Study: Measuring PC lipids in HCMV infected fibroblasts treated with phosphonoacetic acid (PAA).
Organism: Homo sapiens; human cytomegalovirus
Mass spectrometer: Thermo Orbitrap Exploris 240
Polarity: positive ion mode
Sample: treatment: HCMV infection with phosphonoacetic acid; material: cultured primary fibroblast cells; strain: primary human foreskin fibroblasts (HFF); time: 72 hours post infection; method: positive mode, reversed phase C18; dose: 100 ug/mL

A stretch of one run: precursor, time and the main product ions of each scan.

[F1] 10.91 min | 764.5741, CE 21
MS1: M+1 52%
strong (>30%): 102.1277 764.5742

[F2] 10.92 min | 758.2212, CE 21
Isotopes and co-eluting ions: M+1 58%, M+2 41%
strong (>30%): 758.2212
medium (5-30%): 149.0446 184.0730 281.0505 299.0613 341.0181 355.0699 359.0280 415.0371 429.0883 503.1073
weak (<5%): 172.0286 225.0432 239.0954 295.1024 400.9846 726.4004 734.3823

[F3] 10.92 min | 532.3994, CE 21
strong (>30%): 142.1228
medium (5-30%): 70.0232 209.0159 221.7882 287.8690 303.8422 346.7771 362.6793

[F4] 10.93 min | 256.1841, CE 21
strong (>30%): 256.1841
medium (5-30%): 194.0093
weak (<5%): 88.0757 125.1072

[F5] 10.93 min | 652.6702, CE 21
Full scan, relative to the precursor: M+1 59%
strong (>30%): 88.1120 652.6745
medium (5-30%): 86.8823 411.2520 429.7124 471.1719 479.4647 565.5667

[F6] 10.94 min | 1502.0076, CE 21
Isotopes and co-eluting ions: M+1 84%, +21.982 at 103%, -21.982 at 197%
strong (>30%): 1502.0023
medium (5-30%): 278.9403 296.9504 603.5338 881.4680 899.4790
weak (<5%): 165.1833 217.4733 219.6475 285.7146 561.1457 604.5380 642.4401 789.8337 819.5077 899.3754 900.4772 930.5903

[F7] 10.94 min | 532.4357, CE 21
strong (>30%): 142.1228 197.0540 221.8242 243.8707 247.1766 253.7771 338.3335 340.4061 441.7462 518.7833

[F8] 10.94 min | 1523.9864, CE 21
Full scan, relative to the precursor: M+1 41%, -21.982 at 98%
strong (>30%): 903.4520 904.4567 1523.9822
medium (5-30%): 201.1346 203.9303 281.3630 299.8094 304.8918 315.8257 337.6502 416.3353 819.6634 1200.6476 1242.7323 1473.3920

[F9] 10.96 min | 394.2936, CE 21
strong (>30%): 56.9636 98.9980 120.8585 129.9634 149.0236 150.0267 155.0721 209.1173 394.2984

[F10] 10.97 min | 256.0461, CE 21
strong (>30%): 194.0092 256.0459
medium (5-30%): 88.0756 125.1074

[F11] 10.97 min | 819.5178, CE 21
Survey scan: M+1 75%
strong (>30%): 119.0939 156.1745 218.1820 339.7812 484.1626 489.3423 494.5803

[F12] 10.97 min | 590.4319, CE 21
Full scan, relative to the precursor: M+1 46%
strong (>30%): 102.1277
medium (5-30%): 98.9317 158.9024 255.1516 344.9476 508.7014 518.2634 590.4327

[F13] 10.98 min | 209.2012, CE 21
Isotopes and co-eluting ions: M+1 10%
strong (>30%): 209.2010
medium (5-30%): 149.0233
weak (<5%): 167.0338

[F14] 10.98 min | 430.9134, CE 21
strong (>30%): 158.9640
medium (5-30%): 60.0808 64.9774 430.9133

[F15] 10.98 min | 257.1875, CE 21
strong (>30%): 257.1876
medium (5-30%): 203.0853
weak (<5%): 159.0989 194.0092 195.0122

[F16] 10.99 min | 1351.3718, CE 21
strong (>30%): 149.0449 221.0844 225.0429 239.0950 281.0512 299.0616 355.0699 356.0700 359.0289 429.0887
medium (5-30%): 222.0849 285.0102 341.0190 357.0687 415.0368 430.0890 431.0878 1335.3365

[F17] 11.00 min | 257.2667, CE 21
strong (>30%): 257.2669
weak (<5%): 126.1109 151.8675 195.0126 196.0050 223.0289 242.7241

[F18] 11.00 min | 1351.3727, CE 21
strong (>30%): 149.0447 221.0843 222.0840 225.0431 239.0946 281.0517 282.0511 299.0624 301.0594 341.0171 355.0700 356.0707 357.0664 359.0296 429.0880 430.0899 431.0866 1338.3435

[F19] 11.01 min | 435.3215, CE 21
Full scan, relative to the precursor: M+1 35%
strong (>30%): 435.3260
medium (5-30%): 130.9064 216.0570 216.8743

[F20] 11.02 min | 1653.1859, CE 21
strong (>30%): 157.0970 179.4460 255.3470 283.6515 337.5673 357.3015 382.1258 1194.8696

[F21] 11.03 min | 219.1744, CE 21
strong (>30%): 219.1743
weak (<5%): 177.0909

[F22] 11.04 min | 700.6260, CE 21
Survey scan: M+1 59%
strong (>30%): 98.0295 102.1246 143.0163 265.0312 340.8521 354.2021 585.9470 598.9660 683.5999
medium (5-30%): 168.8660 175.8278 186.0096 313.1165 341.9741 490.5233

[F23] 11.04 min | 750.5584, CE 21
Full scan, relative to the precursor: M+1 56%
strong (>30%): 88.1120 750.5583

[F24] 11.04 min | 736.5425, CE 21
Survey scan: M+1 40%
strong (>30%): 736.5422
medium (5-30%): 551.3286 607.3903 663.4532
weak (<5%): 233.8318 310.1981 356.9551 495.2676 534.8806

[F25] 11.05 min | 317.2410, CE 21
strong (>30%): 102.1277
medium (5-30%): 51.2923 100.6188 103.2895 137.4026 157.7107 158.5689

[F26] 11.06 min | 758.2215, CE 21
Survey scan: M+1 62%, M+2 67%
strong (>30%): 299.0610 758.2213
medium (5-30%): 149.0451 184.0736 221.0847 225.0427 239.0950 281.0513 341.0191 355.0711 359.0284 415.0361 429.0888 503.1071
weak (<5%): 392.6768 588.4379

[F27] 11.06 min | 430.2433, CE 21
strong (>30%): 158.9640 430.2433
medium (5-30%): 60.0808 64.9774 311.2945
weak (<5%): 108.0988 396.6897

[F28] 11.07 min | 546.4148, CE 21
strong (>30%): 87.9265 156.1382 158.9651 190.9578 304.7212 313.1050 352.7339 419.9825 520.9898

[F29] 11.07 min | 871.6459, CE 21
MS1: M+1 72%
strong (>30%): 209.2010
medium (5-30%): 102.1274 109.1256 125.0141 126.9712 150.9225 184.0733 190.1343 598.5967

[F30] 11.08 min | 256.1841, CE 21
strong (>30%): 256.1840
medium (5-30%): 194.0092
weak (<5%): 88.0757 125.1073

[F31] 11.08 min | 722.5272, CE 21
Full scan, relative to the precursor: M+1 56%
strong (>30%): 663.4547 722.5262
medium (5-30%): 495.2663 551.3282 607.3915
weak (<5%): 86.9969 126.8400 297.2185 426.3787 664.4567 720.0486

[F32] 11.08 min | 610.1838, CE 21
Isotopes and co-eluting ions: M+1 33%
strong (>30%): 355.0693 610.1838
medium (5-30%): 168.9673 202.7739 285.0095 286.7596 537.5347

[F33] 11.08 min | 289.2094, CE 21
strong (>30%): 88.1121
medium (5-30%): 100.9797 105.0152 106.9199 152.0907 205.9247 268.0244

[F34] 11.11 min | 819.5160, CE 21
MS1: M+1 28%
strong (>30%): 156.1746 202.0655 238.8947 270.1777 290.1819 301.1414 326.7889 332.3193 547.4724 548.4727 688.2424

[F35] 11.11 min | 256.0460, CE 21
strong (>30%): 194.0093 256.0460
medium (5-30%): 88.0757 125.1074

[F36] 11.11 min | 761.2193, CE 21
strong (>30%): 184.0733 761.2191
medium (5-30%): 158.9640
weak (<5%): 80.9480 185.0773

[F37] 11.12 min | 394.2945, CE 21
strong (>30%): 67.9194 98.0576 150.0267 185.0700 209.1170 307.1186 353.9505 394.2988

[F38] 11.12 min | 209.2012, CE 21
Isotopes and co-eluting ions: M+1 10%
strong (>30%): 209.2011
weak (<5%): 149.0234 167.0340

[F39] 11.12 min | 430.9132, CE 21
strong (>30%): 158.9641
medium (5-30%): 60.0809 64.9775 430.9148
weak (<5%): 98.9842

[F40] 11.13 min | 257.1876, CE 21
strong (>30%): 257.1875
weak (<5%): 53.9300 177.9581 194.0089 195.0121 196.0054

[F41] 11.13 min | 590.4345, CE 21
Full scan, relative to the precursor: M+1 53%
strong (>30%): 102.1276
medium (5-30%): 209.0780 209.9174 486.9305 590.4277

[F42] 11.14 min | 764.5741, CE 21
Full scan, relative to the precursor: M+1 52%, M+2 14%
strong (>30%): 102.1276 764.5737

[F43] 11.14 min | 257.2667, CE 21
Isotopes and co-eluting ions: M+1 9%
strong (>30%): 257.2668
weak (<5%): 71.8816 149.1058 159.0508 195.0124 196.0058 217.9230

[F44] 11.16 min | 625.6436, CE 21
strong (>30%): 88.1119 513.2559 625.6374
medium (5-30%): 69.0193 70.9884 152.8974 164.0031 171.9133 220.1081 231.9730 566.5683 569.3181

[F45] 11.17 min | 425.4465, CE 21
strong (>30%): 119.0409 133.9821 137.9437 158.9642

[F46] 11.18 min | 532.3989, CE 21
strong (>30%): 142.1227
medium (5-30%): 61.9697 152.1972 173.9211 219.9907 394.1466 394.4008 448.4930 466.5642

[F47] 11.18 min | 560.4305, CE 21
strong (>30%): 80.1147 158.9640 170.1539 315.0768 468.3210
medium (5-30%): 97.1082 102.1268 431.6706 449.4933

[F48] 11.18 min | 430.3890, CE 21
strong (>30%): 158.9640
medium (5-30%): 60.0809 64.9775 430.3875
weak (<5%): 98.9841 311.2945

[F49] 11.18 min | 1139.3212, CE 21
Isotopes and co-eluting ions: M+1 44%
strong (>30%): 299.0615 355.0706 356.0694 357.0679 371.1014 429.0888 1139.3229
medium (5-30%): 214.8748 282.0513 324.7933 359.0288 360.0277 372.1026 397.8415 445.1184 446.1225 1041.3438 1065.5360

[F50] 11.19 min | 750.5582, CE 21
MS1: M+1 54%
strong (>30%): 88.1120 750.5577

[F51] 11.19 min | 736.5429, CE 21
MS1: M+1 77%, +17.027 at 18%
strong (>30%): 736.5421
medium (5-30%): 551.3275 607.3899 663.4540
weak (<5%): 141.8304 175.1711 241.0334 348.1779 495.2659

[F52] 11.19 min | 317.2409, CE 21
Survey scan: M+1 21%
strong (>30%): 102.1277
medium (5-30%): 50.9551 232.9820 241.2687 277.9042

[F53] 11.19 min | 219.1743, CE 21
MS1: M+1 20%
strong (>30%): 219.1742
weak (<5%): 110.1432

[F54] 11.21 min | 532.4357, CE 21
strong (>30%): 132.0004 142.1227
medium (5-30%): 218.7499 255.9974

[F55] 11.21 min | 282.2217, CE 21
strong (>30%): 282.2217
weak (<5%): 57.9695 62.9742 103.9585 162.8381 255.1495

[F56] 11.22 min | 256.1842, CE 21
strong (>30%): 256.1841
medium (5-30%): 194.0093
weak (<5%): 88.0757 125.1074

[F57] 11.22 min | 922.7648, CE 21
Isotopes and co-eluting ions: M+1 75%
strong (>30%): 922.7646
weak (<5%): 156.0216 180.9032 184.0734 197.0807 257.2652 561.4946 864.0582

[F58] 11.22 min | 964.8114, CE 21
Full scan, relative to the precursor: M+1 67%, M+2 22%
strong (>30%): 102.1277 964.8112

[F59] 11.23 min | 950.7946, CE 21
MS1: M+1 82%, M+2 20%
strong (>30%): 950.7961
weak (<5%): 184.0737 290.8122 351.9087 609.6316 755.8901

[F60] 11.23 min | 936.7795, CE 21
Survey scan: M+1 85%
strong (>30%): 936.7796
weak (<5%): 133.1099 138.1680 184.0549 230.2626 262.1933
